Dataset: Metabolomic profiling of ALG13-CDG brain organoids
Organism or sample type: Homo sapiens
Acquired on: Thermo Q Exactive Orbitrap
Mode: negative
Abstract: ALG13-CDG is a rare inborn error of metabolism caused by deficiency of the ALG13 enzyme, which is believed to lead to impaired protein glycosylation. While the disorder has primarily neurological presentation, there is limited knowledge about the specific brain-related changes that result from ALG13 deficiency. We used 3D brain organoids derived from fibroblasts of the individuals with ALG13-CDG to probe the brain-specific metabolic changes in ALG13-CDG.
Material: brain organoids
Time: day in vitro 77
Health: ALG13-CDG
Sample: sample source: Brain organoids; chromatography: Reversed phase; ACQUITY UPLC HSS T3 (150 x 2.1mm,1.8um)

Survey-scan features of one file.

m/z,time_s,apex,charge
578.491,1875,6.5e5,1
439.318,1876,1.6e6,1
130.944,1876,1.0e7,-
447.344,1877,9.7e5,1
411.323,1877,8.4e5,1
454.354,1877,7.7e5,-
393.293,1877,5.2e5,-
556.387,1878,2.2e6,-
253.217,1880,8.8e6,1
455.385,1880,1.1e7,1
395.364,1880,1.6e6,1
431.341,1880,1.2e6,1
441.370,1880,5.2e5,1
238.218,1881,7.4e5,1
557.390,1881,7.0e5,-
220.207,1881,6.7e5,-
341.280,1882,7.6e5,1
269.260,1882,5.4e5,-
556.434,1883,7.8e5,-
532.389,1883,7.3e5,1
130.944,1884,1.0e7,-
170.119,1884,2.8e6,-
327.301,1884,8.2e5,1
387.322,1884,6.5e6,1
267.244,1884,1.8e6,1
363.278,1884,5.8e5,-
467.350,1885,1.1e6,-
433.321,1885,7.1e5,-
338.289,1885,5.3e5,-
393.348,1888,2.7e6,1
407.328,1889,1.0e6,1
196.171,1890,6.9e5,-
462.334,1891,7.7e6,1
402.312,1891,4.8e6,1
326.269,1891,2.2e6,-
438.289,1891,6.6e5,1
469.438,1891,5.7e5,1
518.370,1891,5.4e5,-
241.217,1892,5.4e6,1
369.275,1892,1.7e6,1
498.355,1892,5.7e5,1
386.291,1892,1.3e6,-
425.338,1894,9.1e5,1
337.285,1895,2.7e6,-
335.270,1896,3.0e6,1
457.365,1896,2.6e6,1
409.343,1896,6.0e5,1
481.402,1897,1.5e6,1
283.239,1897,1.3e6,1
469.365,1897,2.2e6,1
414.334,1897,1.2e6,1
354.312,1897,5.7e5,1
484.376,1900,6.5e5,-
279.233,1901,1.4e7,1
87.009,1901,2.3e6,-
471.381,1902,5.4e5,1
459.380,1905,9.6e5,1
413.291,1906,2.1e6,1
393.294,1907,6.3e5,-
903.459,1907,5.1e5,2
89.025,1908,2.9e6,-
75.009,1908,1.7e6,-
447.344,1910,6.7e5,1
115.921,1910,1.7e7,-
279.244,1910,1.1e6,1
130.944,1911,9.5e6,-
239.060,1911,6.3e5,-
355.296,1913,5.0e6,1
354.264,1913,5.4e5,-
445.320,1914,5.2e5,-
381.348,1914,1.4e6,1
87.045,1915,1.8e7,-
417.325,1915,5.6e5,-
487.376,1915,1.3e6,1
441.370,1916,1.2e6,-
267.233,1917,7.3e5,1
130.944,1918,1.1e7,-
314.270,1918,5.4e5,-
434.328,1918,5.1e5,-
393.285,1919,1.0e6,-
455.422,1919,7.7e5,1
486.392,1919,1.1e6,1
108.996,1921,1.9e6,-
583.353,1921,1.2e6,1
426.370,1921,5.9e5,-
419.320,1921,5.8e5,-
405.304,1921,1.4e7,-
331.267,1921,9.9e6,1
345.282,1921,7.1e6,1
505.375,1921,6.3e6,1
393.348,1921,3.8e6,1
457.401,1921,2.3e6,1
419.283,1921,5.5e5,-
453.370,1922,1.4e6,1
558.421,1922,9.1e5,1
173.938,1922,6.3e5,-
439.318,1923,2.0e6,1
130.944,1924,1.0e7,-
87.009,1924,2.4e6,-
473.360,1926,8.3e5,1
